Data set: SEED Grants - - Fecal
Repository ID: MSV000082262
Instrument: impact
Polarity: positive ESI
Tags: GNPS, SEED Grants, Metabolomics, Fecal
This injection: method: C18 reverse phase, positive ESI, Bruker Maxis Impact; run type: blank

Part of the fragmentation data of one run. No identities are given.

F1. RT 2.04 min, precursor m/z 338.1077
mass: 258.965 270.909 276.908 290.900 294.919 295.920 296.916 299.901 308.911 312.929 314.929 317.936 329.887 338.109
rel_int: 211 124 452 239 999 141 298 181 263 867 189 157 141 844

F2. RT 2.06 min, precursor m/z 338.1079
mass: 197.008 198.994 258.962 269.915 276.906 277.906 290.896 294.919 308.907 309.904 312.929 313.930 331.212 338.109
rel_int: 109 111 157 120 405 99 391 846 368 94 782 109 134 999

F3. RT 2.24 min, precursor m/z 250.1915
mass: 123.116 172.967 174.985 182.940 184.969 194.907 198.926 200.946 209.950 215.022 216.941 230.931 234.951 235.948
rel_int: 66 78 81 56 56 69 83 194 73 139 232 77 999 69

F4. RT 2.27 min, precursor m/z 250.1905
mass: 116.106 145.050 163.965 179.003 194.908 197.011 198.931 200.949 212.941 215.022 216.940 230.935 234.951 235.950
rel_int: 61 59 55 50 47 152 80 185 61 96 74 85 999 116

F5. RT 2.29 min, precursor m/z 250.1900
mass: 116.109 145.048 160.992 172.967 174.983 191.942 198.928 200.949 202.105 209.951 212.920 215.023 216.943 234.951
rel_int: 75 51 46 47 87 56 155 118 96 70 49 127 171 999

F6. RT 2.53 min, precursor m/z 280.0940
mass: 92.050 93.055 95.061 108.044 110.060 122.071 124.087 125.089 156.011 157.014 186.033 204.044 205.046 213.113
rel_int: 384 42 48 602 53 80 999 82 472 44 155 590 59 186

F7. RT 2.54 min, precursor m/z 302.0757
mass: 108.045 145.061 146.067 156.014 194.909 212.917 226.024 230.928 248.938 250.938 266.953 269.921 279.088 302.075
rel_int: 194 760 447 157 190 255 597 427 345 200 347 270 210 999

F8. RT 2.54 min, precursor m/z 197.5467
mass: 92.050 93.057 107.061 108.044 138.965 156.972 158.972 162.034 174.983 176.980 180.045 182.024 192.985 194.992
rel_int: 186 115 168 356 113 313 110 115 999 225 499 128 116 162

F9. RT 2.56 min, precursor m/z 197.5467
mass: 92.050 93.057 107.060 108.045 138.963 156.012 156.973 158.970 164.012 174.982 176.981 180.044 182.025 194.992
rel_int: 315 134 269 307 130 144 327 142 152 999 331 640 135 182

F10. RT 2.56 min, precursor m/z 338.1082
mass: 179.003 258.965 276.906 290.899 294.918 295.922 301.075 308.911 312.861 312.928 313.928 314.927 317.929 338.110
rel_int: 185 250 236 155 999 185 153 145 149 629 150 157 133 954

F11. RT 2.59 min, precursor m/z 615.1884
mass: 301.073 337.105 338.107 339.113
rel_int: 143 999 204 22

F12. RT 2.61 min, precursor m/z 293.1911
mass: 81.070 84.081 99.044 102.092 123.117 128.107 145.049 193.138 197.011 202.107 203.111 215.024 228.121 258.963
rel_int: 99 92 63 611 362 53 555 114 46 999 78 53 72 98

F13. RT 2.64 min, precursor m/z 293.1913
mass: 81.070 84.081 99.045 101.023 102.091 123.116 128.106 145.049 146.051 193.139 202.107 203.110 228.122 258.962
rel_int: 142 104 92 61 623 414 63 650 60 91 999 73 52 95

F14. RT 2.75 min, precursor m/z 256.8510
mass: 81.070 84.082 102.091 123.117 128.106 145.050 198.931 202.107 216.938 230.929 234.951 235.949 236.949 252.959
rel_int: 254 196 915 324 97 408 90 373 147 114 999 89 187 432

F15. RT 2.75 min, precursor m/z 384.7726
mass: 84.080 102.092 103.095 123.117 128.105 145.051 184.168 202.106 284.185 302.197 318.899 336.910 364.909 384.774
rel_int: 79 999 92 386 153 123 73 699 159 77 88 86 104 77

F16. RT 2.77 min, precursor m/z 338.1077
mass: 230.937 233.968 258.907 258.960 269.916 276.907 294.917 295.920 296.914 299.905 308.910 312.929 313.933 338.105
rel_int: 103 137 138 169 96 323 999 89 105 147 122 618 109 716

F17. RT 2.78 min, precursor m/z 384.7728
mass: 84.083 102.091 123.117 128.107 145.049 202.106 269.921 284.187 302.192 318.909 324.216 331.215 336.914 384.776
rel_int: 90 999 377 90 143 555 70 152 90 59 78 84 88 89

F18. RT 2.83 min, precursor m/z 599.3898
mass: 123.116 166.158 184.169 216.123 217.126 242.140 245.148 285.183 298.202 299.206 302.196 385.268 499.303 599.390
rel_int: 65 67 365 597 70 56 65 95 308 69 99 133 119 999

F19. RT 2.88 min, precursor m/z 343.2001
mass: 81.070 99.047 105.033 106.034 123.116 143.092 145.049 163.075 164.080 202.107 203.109 228.124 243.147 341.272
rel_int: 82 55 457 53 243 155 542 388 80 999 106 69 102 61

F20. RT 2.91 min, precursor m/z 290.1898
mass: 81.070 84.082 99.044 102.092 123.116 124.121 143.094 145.049 146.053 192.903 193.141 202.107 203.109 227.137
rel_int: 150 139 127 575 448 64 66 845 63 51 86 999 90 57

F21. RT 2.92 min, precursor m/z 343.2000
mass: 99.045 102.089 105.034 123.116 145.049 162.076 163.075 164.077 202.107 203.107 228.121 243.146 324.219 341.267
rel_int: 77 75 779 234 409 44 679 46 999 110 59 67 48 59

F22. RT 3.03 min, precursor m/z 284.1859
mass: 81.071 99.043 101.023 102.092 123.117 145.050 162.075 174.986 202.107 203.112 228.126 243.149 244.935 269.918
rel_int: 120 71 40 87 183 640 53 55 999 78 71 51 47 67

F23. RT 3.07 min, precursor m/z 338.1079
mass: 258.966 269.914 276.910 276.974 290.896 294.918 295.917 296.910 299.902 308.906 312.931 313.925 331.217 338.107
rel_int: 206 138 288 109 175 999 162 162 218 260 663 144 108 796

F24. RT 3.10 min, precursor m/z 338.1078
mass: 258.903 258.957 272.881 276.905 278.905 290.896 294.920 296.916 308.909 312.929 314.921 317.937 338.108
rel_int: 154 225 148 281 102 151 999 249 186 677 130 128 557

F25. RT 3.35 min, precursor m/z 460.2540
mass: 81.072 84.081 99.044 102.091 123.117 128.107 145.048 149.059 159.065 184.169 215.017 399.070 417.086 460.254
rel_int: 95 63 61 999 418 152 60 113 193 92 72 97 60 365

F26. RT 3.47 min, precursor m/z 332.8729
mass: 99.045 105.034 115.038 123.117 143.092 145.048 149.059 150.066 202.108 216.123 250.939 269.918 294.918 312.925
rel_int: 220 429 120 146 86 182 999 236 425 416 87 88 159 138

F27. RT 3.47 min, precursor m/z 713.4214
mass: 84.081 123.117 159.066 166.158 216.123 217.126 242.142 285.179 298.202 299.208 499.298 500.310 581.386 713.422
rel_int: 42 221 88 51 999 166 73 80 371 52 114 81 44 579

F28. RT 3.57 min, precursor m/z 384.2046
mass: 89.061 123.116 251.082 331.215 332.894 381.700 384.204
rel_int: 99 135 105 184 143 114 999

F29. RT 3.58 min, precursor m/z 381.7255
mass: 89.060 133.090 161.069 196.090 207.054 233.073 251.079 277.097 313.215 314.869 315.158 321.124 331.214 359.186
rel_int: 440 387 464 483 569 588 846 502 406 430 473 526 999 674

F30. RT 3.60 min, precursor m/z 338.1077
mass: 215.022 258.966 269.917 276.905 290.897 294.918 295.912 296.908 308.909 310.905 312.928 313.927 336.163 338.109
rel_int: 103 165 104 172 200 845 122 124 130 139 597 123 101 999

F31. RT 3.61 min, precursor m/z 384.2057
mass: 156.138 157.139 178.120 183.148 202.107 205.091 205.131 206.132 299.903 318.901 329.885 336.917 364.908
rel_int: 103 23 170 100 36 20 999 21 23 21 23 20 21

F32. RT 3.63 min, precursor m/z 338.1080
mass: 258.959 269.922 276.906 276.977 284.896 290.900 294.919 296.916 299.906 308.905 312.926 338.108
rel_int: 232 278 339 167 157 183 812 266 171 350 818 999

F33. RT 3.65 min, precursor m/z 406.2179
mass: 89.061 105.034 143.094 206.117 221.107 232.935 262.126 277.097 328.890 336.890 403.214 403.715 406.217
rel_int: 73 80 98 71 116 107 68 115 70 69 76 179 999

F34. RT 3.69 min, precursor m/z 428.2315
mass: 89.059 133.085 196.088 202.107 233.069 251.081 277.095 365.137 368.885 403.204 425.220 425.726 426.225 428.231
rel_int: 47 77 32 33 36 34 44 32 33 49 161 134 49 999

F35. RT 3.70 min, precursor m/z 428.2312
mass: 89.061 105.033 123.117 133.085 196.082 215.020 218.100 251.079 277.097 368.879 370.883 425.222 425.723 428.232
rel_int: 87 65 41 42 40 55 43 41 55 39 40 217 144 999

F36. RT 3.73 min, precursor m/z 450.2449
mass: 120.048 133.087 144.080 207.054 262.129 277.093 337.108 414.853 425.223 432.857 447.234 447.740 448.234 450.244
rel_int: 18 35 19 27 22 22 25 26 26 18 158 81 45 999

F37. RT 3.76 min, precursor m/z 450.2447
mass: 89.061 133.088 149.059 179.002 285.059 368.878 407.060 414.857 432.871 447.237 447.738 447.858 448.229 450.245
rel_int: 56 47 51 34 35 62 72 85 52 113 72 33 49 999

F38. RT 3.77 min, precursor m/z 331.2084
mass: 105.033 115.039 137.002 149.060 150.063 248.994 269.918 290.905 299.906 329.194 331.208
rel_int: 169 46 36 565 39 35 42 40 36 74 999

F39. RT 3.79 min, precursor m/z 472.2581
mass: 89.063 102.092 103.090 123.118 133.088 156.135 233.070 277.097 388.861 446.850 469.249 469.752 470.251 472.257
rel_int: 27 44 16 19 35 16 22 21 16 30 136 67 31 999

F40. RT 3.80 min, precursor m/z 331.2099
mass: 105.033 118.989 149.059 150.063 202.108 230.932 250.944 269.923 329.192 331.210
rel_int: 250 47 954 94 71 59 61 44 144 999

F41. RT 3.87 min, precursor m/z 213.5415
mass: 84.959 92.049 93.058 105.035 108.044 131.059 133.980 142.985 156.011 161.047 170.052 172.085 198.020 212.033
rel_int: 471 514 266 226 759 258 371 461 185 225 400 195 329 999

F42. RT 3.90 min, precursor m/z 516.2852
mass: 89.059 102.093 133.086 337.101 385.051 513.276 513.772 514.285 516.284
rel_int: 57 32 47 49 43 112 53 36 999

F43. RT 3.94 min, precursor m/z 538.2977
mass: 89.060 337.108 399.121 428.849 446.866 535.286 535.786 538.298
rel_int: 48 41 38 41 45 78 43 999

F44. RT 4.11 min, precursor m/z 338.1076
mass: 215.023 258.962 276.907 290.899 294.917 295.914 296.922 308.902 312.927 338.108
rel_int: 131 247 288 177 518 98 169 156 376 999

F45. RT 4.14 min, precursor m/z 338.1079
mass: 258.963 269.926 276.908 290.888 294.919 295.921 296.917 312.927 313.930 338.109
rel_int: 393 137 320 200 752 157 216 999 137 689

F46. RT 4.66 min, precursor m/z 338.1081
mass: 254.918 258.970 276.905 277.909 290.898 294.916 296.919 299.907 308.906 312.924 338.110
rel_int: 138 194 201 155 143 713 130 140 216 364 999

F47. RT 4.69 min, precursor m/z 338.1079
mass: 252.911 258.961 276.907 294.918 295.916 299.910 308.906 312.926 314.929 338.111
rel_int: 203 191 337 622 203 237 361 524 183 999

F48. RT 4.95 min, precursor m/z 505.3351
mass: 368.889 390.331 407.052 428.850 444.825 446.858 502.458 503.462 505.334
rel_int: 48 74 58 77 45 67 141 65 999

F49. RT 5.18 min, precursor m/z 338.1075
mass: 276.907 290.897 294.915 296.907 308.903 312.927 317.939 338.109
rel_int: 133 138 401 186 336 384 142 999

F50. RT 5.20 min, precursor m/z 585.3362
mass: 102.092 115.039 123.117 159.067 176.092 202.108 216.123 217.126 242.139 324.216 365.134 371.217 372.218 585.335
rel_int: 40 70 218 88 46 74 999 136 52 81 74 211 61 369

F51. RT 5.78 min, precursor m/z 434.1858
mass: 107.086 111.043 119.085 120.088 129.053 133.065 135.080 136.083 153.030 166.040 175.043 203.024 233.076 303.120
rel_int: 260 49 999 67 46 58 595 66 53 89 54 49 57 189

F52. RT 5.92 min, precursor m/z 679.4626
mass: 337.103 338.112 365.138 366.141 679.461
rel_int: 55 44 136 64 999

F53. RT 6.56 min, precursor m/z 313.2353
mass: 105.034 106.037 149.059 150.062 250.938 313.235
rel_int: 393 30 999 42 49 119

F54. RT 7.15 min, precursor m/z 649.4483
mass: 337.106 338.109 649.450
rel_int: 191 41 999

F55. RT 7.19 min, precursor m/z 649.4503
mass: 337.105 338.108 649.450
rel_int: 168 45 999

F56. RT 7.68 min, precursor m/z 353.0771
mass: 351.216
rel_int: 999

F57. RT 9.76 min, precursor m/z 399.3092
mass: 129.988 397.326 399.308
rel_int: 114 68 999

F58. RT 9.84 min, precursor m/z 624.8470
mass: 226.950 393.970 475.995 477.984 540.005 558.017 622.028 623.031
rel_int: 31 23 20 39 114 33 999 162

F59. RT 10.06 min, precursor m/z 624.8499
mass: 158.965 216.922 226.951 477.986 540.007 558.013 622.029 623.031
rel_int: 24 24 51 37 112 32 999 170

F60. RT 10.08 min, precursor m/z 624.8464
mass: 216.922 226.950 393.970 475.993 477.988 540.004 558.016 622.029 623.033
rel_int: 24 55 20 26 34 103 33 999 166

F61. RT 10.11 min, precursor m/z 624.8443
mass: 158.964 216.922 226.951 393.971 455.986 475.993 477.992 540.006 558.013 622.029 623.031
rel_int: 24 43 62 25 21 28 44 105 41 999 157

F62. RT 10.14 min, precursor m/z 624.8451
mass: 158.963 216.923 226.951 475.999 477.987 540.005 558.015 622.029 623.032
rel_int: 29 33 71 20 38 113 37 999 155

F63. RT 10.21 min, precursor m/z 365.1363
mass: 90.977 158.964 184.886 226.952 243.097 365.137
rel_int: 999 503 36 216 54 481

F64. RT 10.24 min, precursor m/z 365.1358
mass: 90.977 158.964 184.887 226.951 365.136
rel_int: 999 609 57 196 509

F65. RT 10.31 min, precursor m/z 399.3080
mass: 85.999 129.987 399.307
rel_int: 50 137 999

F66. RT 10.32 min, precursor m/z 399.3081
mass: 129.987 397.293 399.309
rel_int: 232 49 999

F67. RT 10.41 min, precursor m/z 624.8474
mass: 158.965 216.923 226.952 477.987 540.007 558.015 622.029 623.033
rel_int: 35 47 73 35 108 38 999 147

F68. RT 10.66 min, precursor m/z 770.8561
mass: 90.976 129.986 158.966 216.921 226.952 227.954 265.962 294.939 362.925 363.933 430.914 498.906 767.530 767.794
rel_int: 47 26 166 27 999 30 38 105 153 21 99 28 21 33

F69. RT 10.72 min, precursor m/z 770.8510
mass: 90.981 129.987 158.964 216.924 226.952 265.961 294.940 362.925 363.925 430.911 431.919 753.273 767.532 767.793
rel_int: 34 36 215 23 999 59 94 222 22 139 22 23 31 32

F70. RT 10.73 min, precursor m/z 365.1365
mass: 90.977 158.964 184.890 226.927 226.951 365.137
rel_int: 999 641 30 36 194 431

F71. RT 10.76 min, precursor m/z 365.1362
mass: 90.977 158.965 226.952 365.136
rel_int: 999 496 256 407

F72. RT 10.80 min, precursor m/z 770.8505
mass: 90.977 158.965 216.926 226.951 227.956 265.961 294.940 362.926 430.915 498.898
rel_int: 51 204 27 999 34 37 62 171 114 22

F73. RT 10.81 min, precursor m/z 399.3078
mass: 90.977 129.988 397.295 399.309
rel_int: 77 263 45 999

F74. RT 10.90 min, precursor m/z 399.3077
mass: 90.975 129.987 197.977 399.308
rel_int: 77 244 55 999

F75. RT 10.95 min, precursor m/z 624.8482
mass: 90.976 158.964 216.921 218.920 226.952 475.993 477.987 540.005 558.014 622.030 623.031
rel_int: 30 57 80 24 119 27 39 107 34 999 152

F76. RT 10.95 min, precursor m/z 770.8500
mass: 90.977 158.963 226.951 227.955 265.963 294.938 362.890 362.926 363.933 430.914 498.908 767.776
rel_int: 56 213 999 70 34 92 22 211 21 122 25 23

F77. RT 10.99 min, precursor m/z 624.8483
mass: 158.965 216.922 226.952 475.991 477.992 540.006 558.014 622.029 623.034
rel_int: 42 71 104 20 33 108 38 999 182

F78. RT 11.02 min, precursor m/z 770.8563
mass: 90.977 158.965 216.922 226.951 227.955 265.961 294.937 362.927 363.931 430.914 498.910 767.778 768.040
rel_int: 34 182 24 999 23 30 70 262 22 140 22 45 33

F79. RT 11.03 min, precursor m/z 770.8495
mass: 90.977 158.965 226.951 227.958 228.953 243.941 265.962 294.941 362.927 430.916 767.780
rel_int: 45 139 999 31 23 20 43 55 214 114 44

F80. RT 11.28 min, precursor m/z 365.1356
mass: 90.977 158.964 226.950 365.137
rel_int: 999 591 256 368

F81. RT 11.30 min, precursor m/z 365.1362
mass: 90.977 91.981 129.984 158.964 159.967 226.952 365.136
rel_int: 999 26 30 568 32 224 583

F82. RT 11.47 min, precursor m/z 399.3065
mass: 90.979 129.987 265.963 379.316 397.321 399.309
rel_int: 122 570 85 81 67 999

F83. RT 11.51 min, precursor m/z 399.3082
mass: 90.977 129.987 226.954 399.308
rel_int: 71 377 59 999

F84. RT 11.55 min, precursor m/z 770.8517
mass: 90.976 158.964 226.951 227.954 265.964 294.941 362.925 430.911
rel_int: 70 173 999 40 40 47 211 105

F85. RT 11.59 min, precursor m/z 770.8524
mass: 90.976 158.964 226.951 227.956 265.959 294.939 362.925 430.916 498.901
rel_int: 48 131 999 24 41 62 198 138 22

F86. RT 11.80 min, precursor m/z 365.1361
mass: 85.999 90.977 91.981 158.964 161.018 226.952 365.135
rel_int: 29 999 52 697 39 348 564

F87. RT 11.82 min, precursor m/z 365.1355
mass: 90.977 91.980 129.986 158.965 176.974 226.952 363.217 365.135
rel_int: 999 25 26 639 23 339 28 371

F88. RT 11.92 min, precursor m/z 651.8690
mass: 90.977 107.966 129.987 158.965 226.952 242.925 243.943 265.963 311.930 337.042 337.106 338.108 362.930
rel_int: 96 31 36 176 440 50 122 32 29 25 999 192 28

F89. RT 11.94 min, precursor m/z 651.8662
mass: 90.976 106.952 107.965 158.965 226.951 242.925 243.943 265.960 311.930 337.105 338.108 339.111 362.932 649.458
rel_int: 93 26 53 189 381 35 169 48 69 999 225 40 40 24

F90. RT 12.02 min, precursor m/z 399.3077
mass: 86.000 129.986 158.962 197.973 399.309
rel_int: 80 338 55 86 999

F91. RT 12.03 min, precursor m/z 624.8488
mass: 90.977 158.964 216.922 218.919 226.951 265.962 393.971 413.977 477.988 540.005 558.018 622.029 623.032
rel_int: 20 61 62 21 120 21 21 22 28 93 25 999 157

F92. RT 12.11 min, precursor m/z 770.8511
mass: 90.976 158.964 226.952 227.956 294.939 362.926 430.917
rel_int: 55 145 999 38 79 255 108

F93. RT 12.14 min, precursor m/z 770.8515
mass: 90.976 158.965 226.951 227.956 294.937 362.927 430.914
rel_int: 32 157 999 28 62 213 130

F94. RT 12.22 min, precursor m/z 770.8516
mass: 90.977 158.965 226.952 227.955 288.921 294.937 362.926 430.913
rel_int: 50 136 999 30 34 63 219 80
